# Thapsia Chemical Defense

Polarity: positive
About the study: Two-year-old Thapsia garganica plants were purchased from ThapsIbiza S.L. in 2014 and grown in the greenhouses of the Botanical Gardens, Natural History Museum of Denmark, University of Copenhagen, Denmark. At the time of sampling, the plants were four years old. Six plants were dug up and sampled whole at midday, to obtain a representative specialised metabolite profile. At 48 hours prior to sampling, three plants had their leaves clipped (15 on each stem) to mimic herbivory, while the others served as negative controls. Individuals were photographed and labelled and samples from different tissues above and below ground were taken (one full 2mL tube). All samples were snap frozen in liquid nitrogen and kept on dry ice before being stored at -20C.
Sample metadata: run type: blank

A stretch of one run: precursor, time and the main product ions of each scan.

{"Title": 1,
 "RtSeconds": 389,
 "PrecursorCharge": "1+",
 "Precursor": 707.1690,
 "masses": [707.168, 703.539, 633.141, 394.123, 358.748, 357.070, 344.013, 225.059, 162.995, 75.044],
 "heights": [1.00, 0.01, 0.01, 0.01, 0.01, 0.02, 0.01, 0.02, 0.01, 0.02]}

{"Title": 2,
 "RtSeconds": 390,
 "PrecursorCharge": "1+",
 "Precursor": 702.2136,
 "masses": [519.140, 503.108, 446.122, 445.227, 445.121, 430.090, 429.197, 429.165, 429.090, 415.036, 372.102, 371.102, 356.072, 355.166, 355.071, 342.019, 341.018, 297.082, 282.051, 281.051, 266.999, 224.063, 223.063, 221.084, 207.032, 167.056, 149.044, 73.046],
 "heights": [0.02, 0.02, 0.02, 0.01, 0.47, 0.07, 0.02, 0.02, 0.66, 0.02, 0.07, 1.00, 0.04, 0.02, 0.76, 0.01, 0.23, 0.26, 0.01, 0.20, 0.06, 0.01, 0.34, 0.04, 0.01, 0.02, 0.06, 0.06]}

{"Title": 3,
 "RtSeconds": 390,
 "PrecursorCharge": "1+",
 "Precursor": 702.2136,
 "masses": [429.089, 371.100, 356.070, 355.164, 355.070, 342.020, 341.112, 341.018, 326.966, 324.986, 282.052, 281.133, 281.051, 267.998, 267.060, 266.999, 265.018, 250.968, 223.064, 221.086, 208.034, 207.033, 191.000, 149.045, 147.065, 74.048, 73.089, 73.046],
 "heights": [0.05, 0.02, 0.06, 0.02, 0.66, 0.03, 0.02, 0.69, 0.06, 0.04, 0.06, 0.02, 0.76, 0.03, 0.03, 0.82, 0.03, 0.02, 0.41, 0.03, 0.03, 0.34, 0.03, 0.09, 0.24, 0.03, 0.04, 1.00]}

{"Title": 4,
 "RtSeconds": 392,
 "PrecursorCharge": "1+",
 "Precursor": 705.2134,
 "masses": [448.120, 447.118, 446.123, 432.090, 431.089, 430.087, 429.091, 374.099, 373.100, 372.104, 371.099, 358.068, 357.070, 356.070, 355.072, 343.017, 342.018, 299.082, 298.084, 297.084, 283.051, 282.051, 281.052, 266.997, 225.063, 224.066, 223.065, 73.046],
 "heights": [0.47, 0.18, 0.18, 0.56, 0.55, 0.31, 0.16, 1.00, 0.88, 0.79, 0.30, 0.89, 0.49, 0.51, 0.46, 0.22, 0.21, 0.10, 0.24, 0.25, 0.33, 0.26, 0.24, 0.12, 0.13, 0.16, 0.44, 0.16]}

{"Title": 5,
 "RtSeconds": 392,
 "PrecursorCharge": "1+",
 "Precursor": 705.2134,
 "masses": [358.068, 357.071, 356.072, 355.071, 344.017, 343.019, 342.020, 341.018, 326.985, 284.050, 283.047, 282.053, 281.052, 269.998, 268.996, 267.999, 266.999, 251.964, 225.062, 224.063, 223.064, 209.029, 208.033, 151.040, 147.063, 75.043, 74.047, 73.047],
 "heights": [0.25, 0.23, 0.26, 0.33, 0.17, 0.18, 0.16, 0.17, 0.13, 0.19, 0.33, 0.25, 0.23, 0.10, 0.23, 0.22, 0.48, 0.05, 0.17, 0.07, 0.17, 0.19, 0.08, 0.09, 0.12, 0.09, 0.09, 1.00]}

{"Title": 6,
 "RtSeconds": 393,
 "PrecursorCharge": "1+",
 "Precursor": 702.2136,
 "masses": [702.211, 519.135, 503.107, 446.120, 445.119, 430.089, 429.089, 372.099, 371.793, 371.722, 371.198, 371.102, 356.070, 355.165, 355.071, 341.780, 341.016, 298.080, 297.081, 282.050, 281.051, 281.001, 266.997, 224.062, 223.064, 207.032, 149.044, 73.047],
 "heights": [0.03, 0.02, 0.05, 0.06, 0.33, 0.03, 0.69, 0.03, 0.02, 0.02, 0.03, 0.95, 0.05, 0.02, 1.00, 0.02, 0.15, 0.06, 0.17, 0.02, 0.13, 0.02, 0.05, 0.02, 0.21, 0.07, 0.03, 0.02]}

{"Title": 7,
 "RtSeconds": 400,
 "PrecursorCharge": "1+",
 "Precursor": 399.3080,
 "masses": [399.309, 98.173, 79.125, 75.254, 72.428],
 "heights": [1.00, 0.03, 0.15, 0.25, 0.17]}

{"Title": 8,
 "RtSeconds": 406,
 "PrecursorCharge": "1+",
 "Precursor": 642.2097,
 "masses": [415.031, 401.706, 356.068, 355.166, 355.069, 341.016, 311.100, 281.795, 281.050, 270.959, 267.998, 267.827, 267.144, 266.999, 248.990, 238.034, 237.133, 237.079, 223.064, 223.026, 221.084, 209.009, 207.033, 149.047, 147.066, 73.089, 73.047, 43.017],
 "heights": [0.03, 0.02, 0.02, 0.02, 0.47, 0.14, 0.01, 0.02, 0.30, 0.01, 0.05, 0.01, 0.01, 0.57, 0.02, 0.05, 0.02, 0.56, 0.11, 0.03, 0.08, 0.05, 0.15, 0.06, 0.10, 0.03, 1.00, 0.03]}

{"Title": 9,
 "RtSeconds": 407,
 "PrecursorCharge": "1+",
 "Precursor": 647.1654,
 "masses": [647.161, 618.301, 539.162, 405.986, 402.983, 399.796, 283.140, 283.049, 268.998, 240.212, 182.023, 134.112, 134.088, 112.937, 73.085, 73.048],
 "heights": [1.00, 0.04, 0.01, 0.01, 0.03, 0.04, 0.01, 0.18, 0.07, 0.01, 0.03, 0.02, 0.14, 0.03, 0.02, 0.18]}

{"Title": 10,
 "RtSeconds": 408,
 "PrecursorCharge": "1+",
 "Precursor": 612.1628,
 "masses": [612.164, 596.134, 595.766, 595.623, 595.139, 583.283, 579.098, 502.916, 374.075, 373.079, 371.730, 371.277, 371.099, 368.961, 356.064, 355.695, 355.236, 355.070, 353.021, 331.237, 299.062, 297.288, 297.083, 282.049, 281.155, 281.051, 223.064, 219.847],
 "heights": [1.00, 0.04, 0.02, 0.04, 0.49, 0.03, 0.08, 0.06, 0.08, 0.12, 0.02, 0.05, 0.37, 0.04, 0.06, 0.03, 0.06, 0.60, 0.02, 0.03, 0.19, 0.05, 0.87, 0.02, 0.02, 0.65, 0.32, 0.02]}

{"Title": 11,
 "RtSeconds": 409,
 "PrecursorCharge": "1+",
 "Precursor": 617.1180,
 "masses": [617.117, 485.698, 430.439, 369.341, 369.303, 284.046, 283.052, 270.989, 208.036],
 "heights": [1.00, 0.01, 0.02, 0.01, 0.07, 0.02, 0.02, 0.04, 0.05]}

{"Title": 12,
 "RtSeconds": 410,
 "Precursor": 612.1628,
 "masses": [482.792, 475.459, 467.181, 448.176, 400.986, 371.863, 371.105, 356.707, 356.112, 356.070, 355.162, 355.129, 355.069, 341.011, 298.075, 297.084, 282.055, 281.997, 281.779, 281.695, 281.136, 281.052, 266.998, 224.063, 223.875, 223.062, 207.029, 73.044],
 "heights": [0.02, 0.02, 0.02, 0.02, 0.01, 0.02, 0.15, 0.02, 0.04, 0.15, 0.02, 0.02, 0.76, 0.02, 0.03, 0.38, 0.06, 0.06, 0.10, 0.03, 0.02, 1.00, 0.03, 0.04, 0.02, 0.22, 0.03, 0.05]}

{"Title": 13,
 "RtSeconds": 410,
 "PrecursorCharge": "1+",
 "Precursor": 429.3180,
 "masses": [429.717, 429.409, 429.318, 429.283],
 "heights": [0.03, 0.06, 1.00, 0.21]}

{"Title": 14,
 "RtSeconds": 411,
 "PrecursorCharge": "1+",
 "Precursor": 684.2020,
 "masses": [684.204, 680.396, 594.366, 489.056, 489.012, 461.373, 445.104, 433.526, 430.089, 429.308, 429.194, 429.089, 426.887, 400.983, 371.101, 355.166, 355.069, 343.971, 342.019, 341.235, 341.017, 339.342, 295.103, 281.051, 221.085, 207.031, 102.092, 73.047],
 "heights": [0.46, 0.01, 0.03, 0.08, 0.02, 0.01, 0.02, 0.02, 0.09, 0.03, 0.02, 1.00, 0.02, 0.05, 0.03, 0.01, 0.47, 0.02, 0.04, 0.02, 0.12, 0.01, 0.04, 0.12, 0.12, 0.23, 0.03, 0.09]}

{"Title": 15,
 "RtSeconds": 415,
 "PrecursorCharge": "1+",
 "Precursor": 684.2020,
 "masses": [684.203, 489.057, 445.123, 435.971, 430.683, 430.661, 430.088, 429.758, 429.706, 429.524, 429.464, 429.375, 429.296, 429.192, 429.089, 400.988, 355.159, 355.069, 341.855, 341.250, 341.019, 295.102, 281.052, 267.000, 221.084, 147.065, 109.100, 73.045],
 "heights": [0.68, 0.05, 0.06, 0.01, 0.02, 0.02, 0.22, 0.02, 0.02, 0.03, 0.03, 0.02, 0.02, 0.02, 1.00, 0.05, 0.02, 0.57, 0.02, 0.04, 0.47, 0.08, 0.20, 0.06, 0.16, 0.07, 0.02, 0.09]}

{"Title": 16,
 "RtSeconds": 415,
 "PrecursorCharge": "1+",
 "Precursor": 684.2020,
 "masses": [632.949, 401.025, 400.985, 355.068, 355.001, 341.267, 341.191, 341.090, 341.018, 326.963, 324.985, 281.051, 266.999, 244.864, 223.064, 222.868, 222.085, 221.085, 207.030, 149.044, 147.129, 147.065, 98.043, 73.100, 73.088, 73.047],
 "heights": [0.02, 0.01, 0.08, 0.13, 0.02, 0.02, 0.01, 0.04, 1.00, 0.03, 0.06, 0.25, 0.19, 0.03, 0.14, 0.01, 0.04, 0.17, 0.22, 0.04, 0.02, 0.50, 0.01, 0.02, 0.03, 0.96]}

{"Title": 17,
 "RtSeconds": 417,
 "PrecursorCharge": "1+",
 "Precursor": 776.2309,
 "masses": [741.189, 519.139, 503.105, 446.113, 445.177, 445.118, 430.087, 429.165, 429.088, 415.037, 372.102, 371.100, 356.068, 355.364, 355.069, 352.937, 341.017, 297.727, 297.081, 282.054, 281.050, 271.255, 224.207, 223.063, 221.085, 175.131, 167.055, 149.045],
 "heights": [0.05, 0.05, 0.19, 0.03, 0.02, 0.37, 0.05, 0.02, 0.52, 0.03, 0.09, 1.00, 0.05, 0.02, 0.48, 0.02, 0.07, 0.02, 0.12, 0.02, 0.35, 0.02, 0.02, 0.23, 0.10, 0.01, 0.06, 0.08]}

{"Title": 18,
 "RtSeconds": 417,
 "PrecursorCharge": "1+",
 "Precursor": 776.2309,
 "masses": [443.063, 429.088, 415.940, 415.037, 371.101, 356.068, 355.070, 344.652, 342.022, 341.240, 341.017, 339.877, 328.042, 324.982, 297.085, 281.137, 281.051, 268.000, 267.279, 267.065, 266.999, 223.062, 221.085, 207.032, 147.110, 147.064, 73.047, 45.016],
 "heights": [0.03, 0.13, 0.03, 0.13, 0.11, 0.02, 1.00, 0.02, 0.06, 0.03, 0.73, 0.03, 0.02, 0.02, 0.11, 0.02, 0.85, 0.09, 0.02, 0.02, 0.45, 0.46, 0.02, 0.18, 0.02, 0.40, 0.74, 0.09]}

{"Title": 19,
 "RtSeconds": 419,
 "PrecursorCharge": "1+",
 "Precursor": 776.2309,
 "masses": [725.163, 510.148, 503.413, 503.283, 503.107, 446.511, 445.460, 445.119, 429.189, 429.089, 415.504, 389.109, 372.289, 372.099, 371.100, 355.723, 355.142, 355.072, 341.020, 297.082, 295.953, 282.049, 281.052, 266.996, 223.064, 221.083, 149.044, 73.046],
 "heights": [0.05, 0.03, 0.03, 0.03, 0.17, 0.03, 0.04, 0.49, 0.03, 0.95, 0.04, 0.07, 0.04, 0.12, 1.00, 0.04, 0.02, 0.45, 0.12, 0.15, 0.03, 0.08, 0.43, 0.05, 0.13, 0.09, 0.29, 0.05]}

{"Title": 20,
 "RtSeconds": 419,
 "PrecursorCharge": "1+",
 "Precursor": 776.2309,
 "masses": [429.092, 415.032, 399.000, 355.820, 355.766, 355.729, 355.162, 355.070, 353.728, 342.012, 341.018, 326.966, 297.084, 293.704, 286.049, 282.050, 281.137, 281.052, 267.074, 266.998, 250.967, 223.064, 207.207, 207.032, 147.066, 73.100, 73.089, 73.047],
 "heights": [0.04, 0.05, 0.03, 0.03, 0.02, 0.04, 0.03, 0.75, 0.05, 0.04, 1.00, 0.03, 0.07, 0.04, 0.03, 0.15, 0.03, 0.79, 0.02, 0.66, 0.09, 0.45, 0.02, 0.09, 0.20, 0.03, 0.03, 0.89]}

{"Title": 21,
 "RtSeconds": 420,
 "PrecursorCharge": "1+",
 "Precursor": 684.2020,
 "masses": [475.005, 429.091, 400.983, 356.068, 355.071, 342.019, 341.771, 341.370, 341.110, 341.018, 326.969, 324.986, 281.051, 268.980, 266.999, 223.064, 221.140, 221.084, 209.009, 207.032, 206.969, 147.110, 147.066, 73.100, 73.083, 73.047, 60.044, 57.035],
 "heights": [0.01, 0.02, 0.14, 0.05, 0.15, 0.15, 0.01, 0.04, 0.02, 1.00, 0.06, 0.13, 0.21, 0.06, 0.30, 0.04, 0.02, 0.54, 0.04, 0.23, 0.03, 0.02, 0.56, 0.01, 0.04, 0.92, 0.02, 0.11]}

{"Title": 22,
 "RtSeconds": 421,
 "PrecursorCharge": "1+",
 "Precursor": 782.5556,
 "masses": [782.557, 715.548, 547.822, 355.071, 187.225, 142.095, 103.074, 102.139, 102.091, 101.072, 60.082, 60.044],
 "heights": [0.57, 0.02, 0.01, 0.03, 0.02, 0.04, 0.04, 0.03, 1.00, 0.18, 0.01, 0.51]}

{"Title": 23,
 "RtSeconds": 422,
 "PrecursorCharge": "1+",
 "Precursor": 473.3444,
 "masses": [473.342, 305.154],
 "heights": [1.00, 0.10]}

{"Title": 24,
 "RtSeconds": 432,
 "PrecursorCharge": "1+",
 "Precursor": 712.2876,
 "masses": [439.179, 383.115, 355.069, 345.339, 341.020, 309.079, 307.158, 281.724, 281.053, 267.308, 267.033, 267.001, 223.174, 223.063, 209.010, 207.033, 193.017, 179.037, 179.001, 164.019, 149.042, 147.063, 115.151, 115.133, 115.093, 73.047, 59.045, 59.031],
 "heights": [0.03, 0.05, 0.44, 0.11, 0.28, 0.34, 0.76, 0.14, 1.00, 0.04, 0.19, 0.49, 0.07, 0.60, 0.31, 0.19, 0.58, 0.04, 0.32, 0.06, 0.11, 0.28, 0.03, 0.05, 0.34, 0.79, 0.06, 0.33]}

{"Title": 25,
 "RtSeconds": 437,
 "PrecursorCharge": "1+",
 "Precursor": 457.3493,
 "masses": [457.353, 314.907, 311.192, 304.145, 299.938, 111.039, 102.962],
 "heights": [1.00, 0.19, 0.05, 0.02, 0.07, 0.05, 0.08]}

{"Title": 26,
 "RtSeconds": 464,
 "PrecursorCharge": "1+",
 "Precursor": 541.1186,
 "masses": [541.125, 539.028, 413.074, 412.970, 328.205, 327.201, 309.194, 284.289, 239.148, 98.138, 98.103, 89.110, 89.060],
 "heights": [1.00, 0.01, 0.01, 0.07, 0.12, 0.02, 0.01, 0.01, 0.02, 0.02, 0.01, 0.01, 0.14]}

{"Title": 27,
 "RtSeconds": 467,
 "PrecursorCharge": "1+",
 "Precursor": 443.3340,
 "masses": [443.328, 268.949, 130.865, 69.085, 69.044],
 "heights": [1.00, 0.28, 0.03, 0.05, 0.87]}

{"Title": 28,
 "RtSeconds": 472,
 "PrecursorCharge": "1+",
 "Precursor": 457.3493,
 "masses": [457.352, 219.784],
 "heights": [1.00, 0.04]}

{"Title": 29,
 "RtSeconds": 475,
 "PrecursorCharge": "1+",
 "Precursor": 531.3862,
 "masses": [531.386, 349.185],
 "heights": [1.00, 0.13]}

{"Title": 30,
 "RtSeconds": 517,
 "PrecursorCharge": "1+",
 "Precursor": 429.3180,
 "masses": [429.320, 177.086],
 "heights": [1.00, 0.29]}

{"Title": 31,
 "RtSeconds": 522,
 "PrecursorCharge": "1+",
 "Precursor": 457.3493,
 "masses": [457.349, 127.036],
 "heights": [1.00, 0.87]}

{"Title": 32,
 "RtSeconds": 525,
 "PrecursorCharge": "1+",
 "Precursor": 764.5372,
 "masses": [764.536, 705.495, 663.449, 593.774, 102.129, 102.091, 101.072, 60.084, 60.044, 59.060],
 "heights": [0.40, 0.01, 0.02, 0.01, 0.11, 1.00, 0.01, 0.02, 0.39, 0.01]}

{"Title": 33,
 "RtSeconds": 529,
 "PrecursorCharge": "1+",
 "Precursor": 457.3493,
 "masses": [457.345, 413.432, 413.320, 353.230, 286.308],
 "heights": [1.00, 0.03, 0.96, 0.24, 0.23]}

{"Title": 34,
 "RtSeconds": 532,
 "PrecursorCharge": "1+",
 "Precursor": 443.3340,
 "masses": [443.818, 443.500, 443.433, 443.374, 443.330],
 "heights": [0.03, 0.05, 0.01, 0.11, 1.00]}

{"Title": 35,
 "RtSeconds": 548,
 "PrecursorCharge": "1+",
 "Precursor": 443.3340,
 "masses": [443.335, 95.086],
 "heights": [1.00, 0.18]}

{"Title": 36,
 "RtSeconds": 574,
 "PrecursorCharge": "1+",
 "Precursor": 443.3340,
 "masses": [443.330, 270.981],
 "heights": [1.00, 0.01]}

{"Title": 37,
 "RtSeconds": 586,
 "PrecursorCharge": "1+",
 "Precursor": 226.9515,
 "masses": [55.798, 47.022, 46.985],
 "heights": [0.37, 0.12, 1.00]}

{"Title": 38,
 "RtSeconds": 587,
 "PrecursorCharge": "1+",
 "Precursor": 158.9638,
 "masses": [125.253, 110.275, 91.014, 90.976],
 "heights": [0.22, 0.23, 0.05, 1.00]}
